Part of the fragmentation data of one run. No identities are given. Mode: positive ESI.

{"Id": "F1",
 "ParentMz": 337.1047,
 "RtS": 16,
 "mzs": [337.1040, 80.9481, 82.9453, 90.9764, 164.9209, 81.9164],
 "intensities": [100, 49, 19, 5, 4, 3]}

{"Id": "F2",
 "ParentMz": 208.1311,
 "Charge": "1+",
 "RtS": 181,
 "mzs": [208.1313, 84.9598, 149.0596, 143.9969, 102.9698, 125.9862, 184.9693, 58.0656, 168.8395],
 "intensities": [100, 42, 25, 21, 12, 6, 6, 5, 5]}

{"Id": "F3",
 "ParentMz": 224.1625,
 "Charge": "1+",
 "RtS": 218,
 "mzs": [224.1619, 165.0543, 121.0650, 130.8534, 184.8602, 188.8330],
 "intensities": [100, 12, 8, 8, 7, 7]}

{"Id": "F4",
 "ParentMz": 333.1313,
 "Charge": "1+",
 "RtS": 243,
 "mzs": [333.1310, 292.1592, 296.9649, 119.1244, 74.0099],
 "intensities": [100, 29, 6, 6, 5]}

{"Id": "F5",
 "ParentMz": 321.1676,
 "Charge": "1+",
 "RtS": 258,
 "mzs": [321.1676, 218.1277, 178.0963, 203.1034, 277.1412, 219.1367, 206.0914, 298.2521, 121.1041, 134.0128, 104.8973, 54.0346],
 "intensities": [100, 18, 17, 13, 6, 4, 3, 3, 2, 2, 2, 2]}

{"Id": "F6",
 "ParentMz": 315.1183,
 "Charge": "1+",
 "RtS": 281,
 "mzs": [62.9822, 315.1185, 253.1172, 271.1279],
 "intensities": [100, 20, 15, 9]}

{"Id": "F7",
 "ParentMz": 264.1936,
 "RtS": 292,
 "mzs": [264.1936, 218.1905, 236.1997, 207.8987, 117.0413, 88.9633, 157.9378],
 "intensities": [100, 11, 4, 2, 2, 2, 2]}

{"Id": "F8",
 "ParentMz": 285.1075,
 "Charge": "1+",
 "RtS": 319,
 "mzs": [285.1073, 77.9690, 228.0370, 241.1174, 172.0472, 200.0412, 111.1102, 245.9332],
 "intensities": [100, 99, 64, 40, 37, 7, 4, 4]}

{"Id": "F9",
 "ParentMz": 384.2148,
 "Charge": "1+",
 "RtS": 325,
 "mzs": [384.2145, 202.0964, 187.0728, 205.1078, 203.1041, 356.2220, 201.0881, 187.0967],
 "intensities": [100, 63, 28, 7, 7, 6, 3, 3]}

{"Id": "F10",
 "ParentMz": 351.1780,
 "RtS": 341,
 "mzs": [351.1786, 233.1541, 265.9394, 121.8742, 224.8325, 57.0704],
 "intensities": [100, 36, 6, 6, 6, 5]}

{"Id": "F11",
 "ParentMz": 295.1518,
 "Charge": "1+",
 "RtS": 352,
 "mzs": [295.1518, 221.1175, 277.1810, 57.0703, 90.9766, 133.0645, 193.1224, 207.1022, 249.1840, 277.2116, 144.8458, 263.1631],
 "intensities": [100, 47, 11, 8, 3, 3, 3, 3, 3, 2, 2, 2]}

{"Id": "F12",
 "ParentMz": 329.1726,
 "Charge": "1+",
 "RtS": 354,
 "mzs": [256.1695, 273.1245, 57.0704, 311.1637, 231.1001, 255.1013, 287.1648, 285.1951, 301.1813, 288.1656, 229.1333, 286.1205, 241.1590, 91.8643, 203.1062, 232.1027],
 "intensities": [100, 79, 71, 51, 51, 42, 19, 17, 16, 15, 14, 13, 12, 11, 11, 11]}

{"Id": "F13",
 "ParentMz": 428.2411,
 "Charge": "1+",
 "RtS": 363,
 "mzs": [246.1225, 428.2404, 231.0992, 343.1738, 247.1306, 227.9137, 286.1534, 206.1026, 248.0868, 145.0652, 77.9037],
 "intensities": [100, 54, 38, 11, 11, 6, 5, 5, 4, 4, 4]}

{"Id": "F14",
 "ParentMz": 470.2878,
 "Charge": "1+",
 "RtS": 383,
 "mzs": [231.0992, 288.1696, 232.1071, 470.2881, 287.1615, 414.2250, 205.1075, 289.1775],
 "intensities": [100, 42, 31, 28, 12, 11, 8, 7]}

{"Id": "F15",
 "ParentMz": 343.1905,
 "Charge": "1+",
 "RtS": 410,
 "mzs": [343.1902, 325.2162, 297.2217, 57.0703, 287.1628, 259.1692, 315.1943, 327.1583, 285.9059, 206.8755, 71.9850],
 "intensities": [100, 66, 56, 24, 17, 12, 8, 6, 6, 5, 5]}

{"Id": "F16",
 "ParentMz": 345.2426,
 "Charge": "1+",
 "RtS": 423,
 "mzs": [57.0704, 139.0752, 111.0807, 177.1268, 187.1117, 233.1171, 317.2464, 317.1740, 289.1788, 243.1749, 299.2363, 93.0699, 261.1854, 205.1228, 233.1866, 199.2041, 275.1985, 92.0890, 95.0855, 83.0857, 61.0364],
 "intensities": [100, 49, 40, 27, 23, 19, 18, 13, 12, 12, 9, 9, 9, 8, 8, 8, 8, 8, 8, 7, 6]}

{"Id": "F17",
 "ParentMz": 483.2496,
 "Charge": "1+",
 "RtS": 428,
 "mzs": [483.2484, 201.0889, 287.1247, 73.1081, 57.0704, 161.1753],
 "intensities": [100, 23, 22, 7, 7, 7]}

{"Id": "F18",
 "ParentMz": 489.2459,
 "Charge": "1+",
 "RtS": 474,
 "mzs": [489.2443, 210.1848, 57.0704, 448.2602, 282.2775, 270.6994, 162.0581, 373.8052, 87.9633],
 "intensities": [100, 18, 15, 7, 7, 7, 7, 7, 5]}

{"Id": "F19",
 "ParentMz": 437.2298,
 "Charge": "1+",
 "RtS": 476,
 "mzs": [57.0704, 100.1121, 307.2032, 428.1468, 92.0053, 83.0958, 62.9828],
 "intensities": [100, 45, 41, 40, 34, 33, 30]}

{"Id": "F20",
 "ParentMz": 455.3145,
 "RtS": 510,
 "mzs": [57.0704, 369.2695, 58.0737, 368.2664, 399.2496, 313.2072, 312.2038, 233.1535, 234.1931, 193.0864, 195.1377, 367.2631, 109.1011, 233.1906, 196.1414],
 "intensities": [100, 66, 30, 25, 13, 13, 10, 7, 6, 6, 5, 5, 5, 4, 4]}

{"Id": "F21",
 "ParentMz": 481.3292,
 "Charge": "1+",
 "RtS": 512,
 "mzs": [233.1901, 481.3285, 249.1458, 355.2600, 255.1715],
 "intensities": [100, 58, 14, 7, 6]}

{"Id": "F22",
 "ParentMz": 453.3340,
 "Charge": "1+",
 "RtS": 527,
 "mzs": [233.1901, 421.2729, 57.0704, 247.1326, 365.2111, 405.2417, 255.1714, 249.1835, 425.3090, 221.1507, 266.8612, 308.0417],
 "intensities": [100, 85, 18, 18, 16, 12, 9, 8, 7, 6, 5, 5]}

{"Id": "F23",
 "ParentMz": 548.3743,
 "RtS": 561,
 "mzs": [350.2118, 294.1476, 57.0704, 548.3809, 364.2292, 322.2170, 467.7120, 531.8438, 426.7738, 250.3137, 55.0132],
 "intensities": [100, 49, 39, 15, 10, 8, 7, 7, 7, 6, 6]}

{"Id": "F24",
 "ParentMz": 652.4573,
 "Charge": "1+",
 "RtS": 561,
 "mzs": [262.1802, 206.1180, 177.1274, 150.0550, 234.1856, 57.0704, 438.3029, 232.1334, 233.1888, 420.2832],
 "intensities": [100, 24, 17, 13, 11, 10, 10, 10, 5, 4]}

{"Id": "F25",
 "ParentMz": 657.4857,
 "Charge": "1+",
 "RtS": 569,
 "mzs": [233.1899, 657.4839, 425.3047],
 "intensities": [100, 16, 15]}

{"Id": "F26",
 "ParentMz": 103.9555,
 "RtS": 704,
 "mzs": [62.9295],
 "intensities": [100]}

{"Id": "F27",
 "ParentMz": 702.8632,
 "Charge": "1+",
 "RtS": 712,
 "mzs": [226.9515, 158.9642, 90.9767, 362.9240, 294.9391, 226.9290],
 "intensities": [100, 54, 41, 16, 7, 5]}

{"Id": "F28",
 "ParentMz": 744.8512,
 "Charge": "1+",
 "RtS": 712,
 "mzs": [200.9522, 64.9778, 336.9284, 90.9768, 158.9642, 404.9162, 715.3411, 550.2568, 244.9173, 332.9586],
 "intensities": [100, 57, 26, 8, 7, 7, 5, 5, 4, 4]}

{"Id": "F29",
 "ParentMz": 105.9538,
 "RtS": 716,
 "mzs": [97.0077, 64.9277, 78.9973, 99.0033, 60.9870],
 "intensities": [100, 71, 14, 11, 5]}

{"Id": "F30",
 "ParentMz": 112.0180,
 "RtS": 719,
 "mzs": [70.9421, 89.0020, 88.9525, 98.0073, 106.9630, 88.0043],
 "intensities": [100, 90, 77, 46, 23, 6]}

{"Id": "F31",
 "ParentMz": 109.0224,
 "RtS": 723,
 "mzs": [86.0065, 67.9353, 77.0013, 95.0117, 72.9374, 90.9478],
 "intensities": [100, 57, 12, 11, 5, 5]}

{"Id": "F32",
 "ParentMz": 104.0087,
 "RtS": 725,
 "mzs": [97.0077, 62.9295, 78.9973, 99.0033, 60.9869],
 "intensities": [100, 55, 14, 8, 5]}

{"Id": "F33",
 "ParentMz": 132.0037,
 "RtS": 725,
 "mzs": [72.9375, 90.9478, 113.9638, 88.0043, 122.0193, 62.9295, 108.9584, 97.0096, 121.9662, 90.9033, 89.0020, 99.0033, 98.0073, 115.9640],
 "intensities": [100, 78, 70, 39, 33, 24, 24, 23, 21, 18, 18, 18, 10, 6]}

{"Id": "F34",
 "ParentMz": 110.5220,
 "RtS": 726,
 "mzs": [87.0042, 77.9990, 88.0042, 96.0093, 97.0096],
 "intensities": [100, 15, 14, 8, 5]}

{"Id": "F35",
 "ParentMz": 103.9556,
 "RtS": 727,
 "mzs": [97.0077, 62.9295, 78.9973, 99.0034, 60.9869],
 "intensities": [100, 48, 14, 8, 5]}

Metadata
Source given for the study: environmental samples
Instrument: Q Exactive
Sample: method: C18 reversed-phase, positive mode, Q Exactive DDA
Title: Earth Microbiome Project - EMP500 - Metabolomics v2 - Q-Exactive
